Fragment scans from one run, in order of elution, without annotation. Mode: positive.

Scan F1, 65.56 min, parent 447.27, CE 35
mz,intensity
229.30,266
255.18,137
257.25,249
267.19,135
283.12,148
285.24,578
299.18,113
393.25,149
411.16,392
429.34,999

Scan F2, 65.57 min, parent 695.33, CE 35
mz,intensity
257.42,110
285.16,144
445.15,97
447.25,79
515.38,93
547.32,117
576.99,152
659.49,291
663.30,85
677.23,999

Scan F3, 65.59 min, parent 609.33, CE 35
mz,intensity
229.20,152
257.20,199
283.13,210
285.25,330
303.14,282
411.31,153
429.24,378
447.14,999
573.42,398
591.23,539

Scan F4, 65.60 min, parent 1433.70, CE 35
mz,intensity
1008.00,323
1227.76,890
1390.55,999

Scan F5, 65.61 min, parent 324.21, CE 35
mz,intensity
268.15,999

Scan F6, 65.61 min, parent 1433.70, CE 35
mz,intensity
981.44,520
1355.49,999

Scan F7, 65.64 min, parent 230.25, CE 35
mz,intensity
212.17,999

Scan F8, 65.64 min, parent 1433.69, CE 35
mz,intensity
730.17,226
1051.52,205
1077.92,101
1101.07,446
1271.71,110
1285.86,141
1372.49,999
1373.61,267

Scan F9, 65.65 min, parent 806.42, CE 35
mz,intensity
353.31,365
427.75,331
570.57,293
587.53,517
644.60,454
736.99,472
770.26,999
788.34,539
789.51,385
790.67,591

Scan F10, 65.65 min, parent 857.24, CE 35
mz,intensity
316.05,569
317.90,178
357.18,266
414.15,201
568.04,178
626.92,431
725.39,264
820.66,322
822.27,272
839.15,999

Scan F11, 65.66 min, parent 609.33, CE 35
mz,intensity
230.37,121
257.38,187
258.24,237
355.02,156
448.34,443
520.02,149
549.86,188
574.27,502
592.29,999
593.09,191

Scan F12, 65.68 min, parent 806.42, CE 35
mz,intensity
335.22,462
336.42,897
388.41,463
508.24,372
611.97,690
643.99,360
660.59,971
721.38,885
762.55,440
786.81,999

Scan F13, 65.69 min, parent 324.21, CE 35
mz,intensity
268.13,999

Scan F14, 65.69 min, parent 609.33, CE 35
mz,intensity
253.40,421
258.18,374
439.36,431
447.01,799
448.29,870
504.82,692
556.29,587
574.36,999
592.20,706
601.07,615

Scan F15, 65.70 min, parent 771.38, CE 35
mz,intensity
365.47,428
447.33,716
483.01,658
599.91,702
609.20,512
619.19,328
625.47,305
704.11,272
727.25,346
753.12,999

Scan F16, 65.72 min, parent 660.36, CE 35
mz,intensity
314.57,260
374.36,241
421.06,556
444.75,272
445.39,640
479.36,305
562.48,288
607.23,999
642.40,963
643.75,456

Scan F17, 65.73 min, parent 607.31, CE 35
mz,intensity
201.12,67
227.09,115
255.17,344
283.08,317
301.24,476
381.42,92
427.17,147
445.30,999
571.31,245
589.32,567

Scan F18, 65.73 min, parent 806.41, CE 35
mz,intensity
268.38,402
318.12,349
504.14,448
522.57,313
644.44,999
656.14,927
726.11,319
743.26,342
763.23,443
787.82,639

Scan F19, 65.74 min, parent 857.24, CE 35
mz,intensity
301.07,135
382.22,126
536.42,281
694.23,188
770.11,175
810.89,354
820.73,257
822.21,247
825.09,202
839.56,999

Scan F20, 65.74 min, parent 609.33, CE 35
mz,intensity
258.02,186
446.04,178
448.45,400
475.95,181
484.37,133
564.18,137
571.83,152
574.36,260
590.28,121
592.06,999

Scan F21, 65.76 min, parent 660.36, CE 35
mz,intensity
255.10,182
258.79,142
283.12,758
421.02,230
445.07,999
606.33,193
607.13,732
625.27,388
628.40,190
641.81,299

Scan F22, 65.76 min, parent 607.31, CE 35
mz,intensity
225.20,72
255.21,323
283.23,238
301.12,139
391.15,68
417.18,71
427.26,157
445.29,999
571.23,142
589.22,340

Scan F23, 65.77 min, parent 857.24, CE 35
mz,intensity
436.34,581
516.31,448
533.31,667
572.23,999
590.01,703
661.47,731
667.48,760
770.30,655
820.81,471
838.52,682

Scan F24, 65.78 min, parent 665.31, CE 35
mz,intensity
363.13,89
459.13,999
460.21,49
461.24,116

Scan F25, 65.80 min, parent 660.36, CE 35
mz,intensity
255.18,237
283.15,644
420.69,659
445.27,999
607.10,722
623.88,129
625.06,302
628.27,148
642.07,219
642.80,149

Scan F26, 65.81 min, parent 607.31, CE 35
mz,intensity
227.21,77
255.21,257
281.15,85
283.25,370
301.28,320
427.32,232
445.27,999
553.33,71
571.37,244
589.18,226

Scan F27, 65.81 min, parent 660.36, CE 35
mz,intensity
284.25,519
420.63,345
446.30,408
453.32,184
515.63,285
601.33,463
608.35,318
626.07,293
629.19,221
643.26,999

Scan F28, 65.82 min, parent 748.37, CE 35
mz,intensity
281.06,388
283.27,421
434.32,432
627.43,999
677.33,604
694.80,815
713.22,913
729.23,463
730.42,406
748.24,573

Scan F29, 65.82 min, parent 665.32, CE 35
mz,intensity
363.19,86
459.12,999
461.22,132

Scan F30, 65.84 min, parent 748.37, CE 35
mz,intensity
284.34,477
301.12,780
585.37,618
607.59,937
657.83,740
688.26,999
694.33,696
711.98,688
729.56,509
730.65,999

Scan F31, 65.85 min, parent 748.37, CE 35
mz,intensity
377.33,574
459.42,594
508.62,571
587.06,999
631.33,640
689.55,519
695.37,938
712.78,766
721.51,731
731.43,941

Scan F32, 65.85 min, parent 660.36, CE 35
mz,intensity
300.46,245
421.68,326
446.42,270
527.88,348
581.35,975
608.07,733
623.17,232
628.95,673
642.97,452
643.70,999

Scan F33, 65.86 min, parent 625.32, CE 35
mz,intensity
255.21,141
283.13,310
301.30,118
409.47,115
445.22,604
462.93,142
463.58,126
490.94,114
589.17,189
607.31,999

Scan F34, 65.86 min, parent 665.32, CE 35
mz,intensity
363.17,122
365.19,41
459.12,999
460.08,61
461.24,167

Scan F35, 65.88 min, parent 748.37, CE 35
mz,intensity
446.03,247
532.07,269
658.20,999
676.35,194
679.83,210
694.05,928
695.21,297
701.10,291
729.46,192
732.17,198

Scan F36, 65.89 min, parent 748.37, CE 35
mz,intensity
437.21,503
448.36,531
496.33,268
569.38,516
696.21,487
705.45,496
713.52,273
726.19,924
731.14,999
748.41,319

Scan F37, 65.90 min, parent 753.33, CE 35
mz,intensity
347.16,92
405.24,80
407.14,407
433.19,65
449.20,116
451.12,999
708.51,82
709.44,315

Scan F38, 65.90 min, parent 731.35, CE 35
mz,intensity
229.07,310
411.06,416
427.69,310
439.33,386
572.52,351
608.64,327
670.84,613
676.60,367
687.21,344
713.36,999

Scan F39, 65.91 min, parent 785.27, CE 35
mz,intensity
276.94,119
345.05,92
362.99,140
397.10,56
404.99,94
422.96,370
465.06,54
482.50,311
483.11,999

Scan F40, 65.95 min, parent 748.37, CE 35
mz,intensity
228.11,296
369.08,519
427.23,410
446.30,295
483.04,230
500.26,307
531.45,260
533.42,435
702.44,367
731.24,999

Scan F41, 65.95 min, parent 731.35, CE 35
mz,intensity
311.18,262
367.72,272
425.64,298
482.35,425
501.40,471
533.53,288
601.56,344
653.01,309
713.03,999
713.95,383

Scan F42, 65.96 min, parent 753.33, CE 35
mz,intensity
347.13,97
389.18,51
405.22,82
407.14,446
433.21,55
449.16,129
451.11,999
708.48,78
709.41,275

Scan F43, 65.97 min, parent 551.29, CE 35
mz,intensity
303.25,62
393.32,137
411.19,97
497.33,59
505.38,104
515.19,439
533.21,999

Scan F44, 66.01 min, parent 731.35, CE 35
mz,intensity
487.37,523
490.28,393
515.37,999
533.32,563
631.77,678
657.20,429
684.40,420
687.34,571
695.70,457
713.37,726

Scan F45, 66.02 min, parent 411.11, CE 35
mz,intensity
230.87,106
249.03,71
283.24,50
297.11,45
365.34,91
375.12,175
392.51,216
393.28,999

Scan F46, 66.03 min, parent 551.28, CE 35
mz,intensity
303.18,58
393.33,125
411.17,128
429.35,67
497.28,153
505.38,130
515.14,523
533.14,999

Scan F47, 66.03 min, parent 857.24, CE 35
mz,intensity
426.06,841
545.58,741
660.09,679
695.27,388
696.36,627
786.13,443
812.26,617
815.97,425
839.01,999
840.36,462

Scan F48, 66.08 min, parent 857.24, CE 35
mz,intensity
264.37,848
446.21,923
497.33,449
568.15,505
677.67,524
680.67,474
695.45,424
796.75,405
814.27,999
839.51,905

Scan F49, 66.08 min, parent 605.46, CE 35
mz,intensity
423.46,40
425.37,114
451.43,46
541.42,132
559.40,218
569.44,478
587.41,999

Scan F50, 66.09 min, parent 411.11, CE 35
mz,intensity
213.02,70
230.96,152
248.89,89
293.23,42
311.23,41
335.41,53
357.47,59
374.96,98
392.44,180
393.18,999

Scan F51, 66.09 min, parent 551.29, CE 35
mz,intensity
303.22,55
393.30,88
411.14,109
429.22,52
497.21,96
505.29,92
515.17,524
533.10,999

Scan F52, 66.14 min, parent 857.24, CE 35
mz,intensity
334.83,213
444.13,718
606.02,314
650.68,359
797.38,999
836.02,314
838.40,149
839.35,224

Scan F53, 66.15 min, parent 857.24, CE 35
mz,intensity
416.07,999
423.66,546
428.89,259
470.63,260
554.43,237
590.66,427
694.11,404
695.71,879
839.51,912
840.15,260

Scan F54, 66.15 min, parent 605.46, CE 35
mz,intensity
425.43,116
541.42,95
559.51,166
569.48,454
587.39,999

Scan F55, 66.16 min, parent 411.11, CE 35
mz,intensity
323.32,41
374.85,68
393.02,999

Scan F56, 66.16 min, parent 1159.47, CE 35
mz,intensity
337.18,565
856.73,902
1025.10,999
1099.54,350

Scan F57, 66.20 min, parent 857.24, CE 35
mz,intensity
252.47,736
583.68,511
597.37,378
623.99,944
694.23,304
695.51,643
713.79,999
812.34,325
838.27,491
839.74,437

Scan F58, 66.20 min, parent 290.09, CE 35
mz,intensity
83.85,390
125.87,625
167.97,652
169.00,105
188.91,284
204.01,513
211.93,141
228.13,237
246.03,102
272.04,999

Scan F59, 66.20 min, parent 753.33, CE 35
mz,intensity
347.11,82
389.19,58
405.23,72
407.25,436
433.08,78
449.13,110
451.10,999
708.55,75
709.46,270

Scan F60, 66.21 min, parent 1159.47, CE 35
mz,intensity
501.41,323
731.25,350
856.99,886
1140.51,999

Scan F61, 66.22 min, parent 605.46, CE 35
mz,intensity
383.27,46
397.36,40
425.43,122
531.43,59
541.44,123
551.43,46
559.50,252
569.43,438
587.41,999

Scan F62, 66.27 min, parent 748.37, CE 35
mz,intensity
410.20,185
428.17,303
445.76,217
471.68,208
532.21,184
658.11,287
676.00,283
694.09,999
695.09,259
712.26,376

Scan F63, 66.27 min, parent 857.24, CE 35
mz,intensity
330.80,292
371.18,531
436.97,316
446.21,659
467.00,245
658.45,302
676.61,254
779.91,245
811.29,529
839.57,999

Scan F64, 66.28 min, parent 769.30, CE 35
mz,intensity
261.03,88
389.07,229
406.96,119
423.15,93
465.10,120
467.15,999
563.31,109
683.30,59
724.53,72
725.37,726

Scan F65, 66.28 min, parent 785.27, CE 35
mz,intensity
276.96,101
345.00,125
362.99,117
396.98,48
405.04,120
422.85,304
465.09,40
481.00,43
482.20,106
483.06,999

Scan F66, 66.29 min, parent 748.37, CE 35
mz,intensity
398.41,305
484.14,352
501.51,349
555.27,363
598.69,498
631.34,230
694.01,200
707.28,999
731.60,187
732.55,230

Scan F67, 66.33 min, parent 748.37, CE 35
mz,intensity
256.11,272
355.40,188
472.89,179
495.10,236
531.79,196
676.59,303
694.13,999
695.39,202
712.23,193
729.70,312

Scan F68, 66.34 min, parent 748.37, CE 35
mz,intensity
227.90,217
247.21,211
269.28,347
529.34,229
545.28,235
599.49,218
611.30,320
695.42,401
704.73,279
731.35,999

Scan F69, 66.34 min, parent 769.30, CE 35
mz,intensity
261.00,86
334.95,75
389.09,269
406.97,169
423.11,78
465.06,84
467.15,999
563.17,138
724.70,155
725.34,636

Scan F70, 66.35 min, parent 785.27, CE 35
mz,intensity
277.04,113
345.11,81
362.94,120
378.87,42
405.02,92
423.06,239
482.29,82
483.07,999

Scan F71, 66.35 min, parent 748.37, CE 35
mz,intensity
286.90,167
381.12,222
453.49,133
598.74,324
639.44,159
661.66,233
707.27,999
710.82,165
731.46,218
732.25,245

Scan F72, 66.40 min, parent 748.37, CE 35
mz,intensity
255.30,586
256.09,739
514.28,555
671.31,564
676.09,736
694.04,938
714.30,623
729.21,999
729.95,718
731.30,992

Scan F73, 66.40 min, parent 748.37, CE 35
mz,intensity
447.91,152
563.09,387
569.38,181
581.33,232
587.44,523
605.44,165
638.04,214
695.48,276
730.90,999
731.69,214

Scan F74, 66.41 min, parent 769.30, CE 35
mz,intensity
261.05,75
334.97,70
389.07,266
406.96,174
423.17,72
465.13,136
467.00,999
563.26,204
683.32,48
725.25,811

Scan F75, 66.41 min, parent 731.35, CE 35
mz,intensity
399.00,450
447.46,473
550.70,638
551.32,557
686.35,637
695.00,506
712.70,999
717.55,658
719.35,333
731.38,473

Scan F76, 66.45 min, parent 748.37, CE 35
mz,intensity
257.20,140
315.18,243
563.23,208
581.23,122
589.40,129
695.04,333
705.38,220
713.26,486
721.53,177
731.05,999

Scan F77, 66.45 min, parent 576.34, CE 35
mz,intensity
217.05,791
309.04,278
355.69,281
396.17,519
459.29,295
540.27,999
557.47,312
558.23,847
562.24,303
567.60,420

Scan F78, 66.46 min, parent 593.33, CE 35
mz,intensity
283.31,279
309.71,301
310.83,313
359.00,377
377.24,331
395.31,827
413.25,834
431.11,495
557.20,999
575.26,733

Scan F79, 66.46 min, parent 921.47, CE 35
mz,intensity
555.32,220
578.06,258
745.33,274
770.30,181
790.21,879
834.49,999
835.19,299
862.76,282
877.20,190
903.68,256

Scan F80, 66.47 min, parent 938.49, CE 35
mz,intensity
390.25,524
581.20,425
714.74,359
730.47,999
749.34,426
761.70,283
776.11,340
808.62,338
857.50,262
902.25,496

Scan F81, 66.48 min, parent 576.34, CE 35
mz,intensity
217.08,542
323.88,276
324.96,419
411.45,209
428.12,239
517.57,321
540.20,266
541.13,465
557.38,999
558.35,886

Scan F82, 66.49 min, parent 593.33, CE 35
mz,intensity
257.07,313
283.26,412
329.33,353
377.51,446
395.39,996
413.15,684
431.12,745
539.41,339
557.24,443
575.25,999

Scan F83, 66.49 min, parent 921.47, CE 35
mz,intensity
603.28,313
733.62,244
741.74,353
745.15,257
759.22,432
760.57,208
778.33,797
790.17,999
831.06,298
876.88,269

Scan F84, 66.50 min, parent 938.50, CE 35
mz,intensity
327.43,107
380.28,252
711.08,165
777.01,119
788.35,236
830.65,146
894.60,424
897.04,999
919.63,491
920.58,363

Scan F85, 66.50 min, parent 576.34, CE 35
mz,intensity
217.25,229
309.03,284
395.30,263
413.15,301
447.21,211
533.11,403
541.07,199
541.69,240
558.70,398
559.49,999

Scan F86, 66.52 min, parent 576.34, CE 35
mz,intensity
180.19,334
217.16,451
307.52,313
479.40,854
497.39,624
520.49,536
522.34,433
540.22,355
557.26,484
558.10,999

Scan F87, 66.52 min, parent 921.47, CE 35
mz,intensity
287.09,461
484.05,205
677.74,271
694.88,232
741.02,317
775.18,279
789.94,999
823.07,300
835.46,299
903.38,400

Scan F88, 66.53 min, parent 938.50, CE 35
mz,intensity
272.14,152
415.25,178
541.53,237
602.31,148
697.57,479
775.57,315
779.36,168
827.03,630
860.50,158
920.83,999

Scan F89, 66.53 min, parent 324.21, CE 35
mz,intensity
268.15,999

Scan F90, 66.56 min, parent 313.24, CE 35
mz,intensity
277.25,67
295.22,999

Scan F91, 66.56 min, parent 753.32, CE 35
mz,intensity
347.19,80
405.13,77
407.21,439
433.21,48
449.12,106
451.13,999
709.31,243

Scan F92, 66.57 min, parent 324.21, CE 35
mz,intensity
268.13,999

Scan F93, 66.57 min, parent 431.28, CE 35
mz,intensity
227.22,90
257.22,104
265.37,86
267.12,115
285.16,313
301.27,130
369.21,145
377.34,182
395.33,409
413.28,999

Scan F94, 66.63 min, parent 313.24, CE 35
mz,intensity
277.16,80
295.13,999

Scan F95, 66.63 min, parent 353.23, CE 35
mz,intensity
195.10,289
225.07,86
283.12,86
300.34,223
301.35,85
317.14,53
318.21,442
319.20,90
335.17,999
336.26,211

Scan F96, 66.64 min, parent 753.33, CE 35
mz,intensity
347.20,90
405.14,46
407.13,516
433.21,68
449.20,100
451.10,999
709.41,238

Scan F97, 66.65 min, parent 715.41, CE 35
mz,intensity
226.91,188
349.12,696
367.11,824
384.23,186
385.09,999
539.19,94
557.06,422
587.33,114
679.27,139
697.35,436

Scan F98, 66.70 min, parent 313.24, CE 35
mz,intensity
277.19,91
295.17,999

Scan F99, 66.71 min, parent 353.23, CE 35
mz,intensity
195.02,357
225.18,76
300.16,79
301.21,54
317.16,50
318.37,230
335.20,999
336.31,138

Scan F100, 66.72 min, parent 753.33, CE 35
mz,intensity
347.14,110
389.17,49
405.11,66
407.15,399
433.16,57
449.20,107
451.12,999
709.35,256

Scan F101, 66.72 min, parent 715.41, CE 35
mz,intensity
226.97,180
349.22,703
367.21,770
384.06,144
385.10,999
557.10,495
587.14,181
588.24,113
696.43,111
697.26,340

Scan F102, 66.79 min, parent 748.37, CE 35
mz,intensity
271.11,335
411.07,340
417.34,520
539.40,327
651.69,999
656.05,301
666.52,391
711.61,561
728.81,482
729.80,419

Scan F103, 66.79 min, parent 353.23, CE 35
mz,intensity
194.96,294
225.12,188
317.27,46
318.09,125
335.13,999
336.26,112

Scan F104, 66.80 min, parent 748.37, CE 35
mz,intensity
369.23,239
388.38,189
419.40,272
427.19,208
668.15,228
705.49,477
719.66,249
729.43,196
730.37,290
731.36,999

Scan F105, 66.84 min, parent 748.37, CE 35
mz,intensity
331.08,657
430.43,343
557.45,390
586.38,482
614.91,557
618.83,395
650.52,381
695.49,441
705.72,436
729.35,999

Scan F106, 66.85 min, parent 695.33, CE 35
mz,intensity
393.30,205
445.40,248
515.20,259
533.46,253
537.35,275
555.34,182
641.28,512
659.32,799
676.74,334
677.37,999

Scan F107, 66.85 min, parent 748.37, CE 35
mz,intensity
312.31,176
313.03,263
331.30,190
410.34,260
450.33,180
547.45,294
671.92,324
713.46,209
731.03,999
731.88,227

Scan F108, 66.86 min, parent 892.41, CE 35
mz,intensity
561.46,383
623.71,505
670.36,449
695.22,476
730.70,559
807.03,640
821.58,569
857.27,428
873.73,600
874.35,999

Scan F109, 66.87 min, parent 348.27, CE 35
mz,intensity
135.92,742
228.97,306
303.30,519
307.02,285
312.86,999
318.17,255
321.33,365
330.30,768
331.11,456
333.50,253

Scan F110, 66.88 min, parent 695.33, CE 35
mz,intensity
257.25,141
285.23,116
393.20,104
445.25,162
515.20,298
533.17,343
555.18,149
641.13,413
659.23,710
677.13,999

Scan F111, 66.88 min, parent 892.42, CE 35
mz,intensity
515.09,498
583.23,592
659.32,845
683.00,434
711.60,518
746.35,777
772.21,428
829.23,404
832.38,415
839.14,999

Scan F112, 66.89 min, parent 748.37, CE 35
mz,intensity
267.20,298
485.52,299
573.50,445
585.34,372
586.26,393
658.23,436
689.11,551
711.85,342
713.15,577
730.10,999

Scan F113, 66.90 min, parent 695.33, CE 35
mz,intensity
445.13,432
516.20,256
533.37,284
534.21,351
641.23,193
642.15,399
659.25,462
660.22,681
677.26,571
678.22,999

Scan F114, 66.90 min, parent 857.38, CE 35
mz,intensity
318.46,210
429.20,198
453.20,234
641.24,328
659.07,214
675.36,252
677.33,501
695.36,999
813.57,361
821.31,546

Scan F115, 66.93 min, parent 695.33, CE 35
mz,intensity
393.32,114
445.25,208
515.18,236
533.19,368
537.39,103
555.28,122
623.21,117
641.20,314
659.23,682
677.19,999

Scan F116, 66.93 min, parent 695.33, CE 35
mz,intensity
285.26,179
445.28,312
515.23,301
533.15,472
555.39,180
641.22,173
659.25,829
660.34,270
677.21,999
678.30,533

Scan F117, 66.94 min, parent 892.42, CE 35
mz,intensity
300.28,306
318.39,498
393.41,332
549.55,313
659.45,331
729.35,326
785.30,299
831.72,456
857.16,282
874.05,999

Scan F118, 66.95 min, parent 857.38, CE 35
mz,intensity
447.29,114
487.34,123
515.16,160
533.15,137
607.17,99
659.15,310
677.17,364
694.37,135
695.33,999
845.47,136

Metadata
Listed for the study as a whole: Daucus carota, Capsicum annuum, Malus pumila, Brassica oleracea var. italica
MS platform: LTQ-FT (Thermo Fisher Scientific)
This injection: tissue: fruit; organism: Capsicum annuum; isolate: KDRI2022_SE62_KP008
Data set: LC-MS analysis of 15 vegetables and fruits
Repository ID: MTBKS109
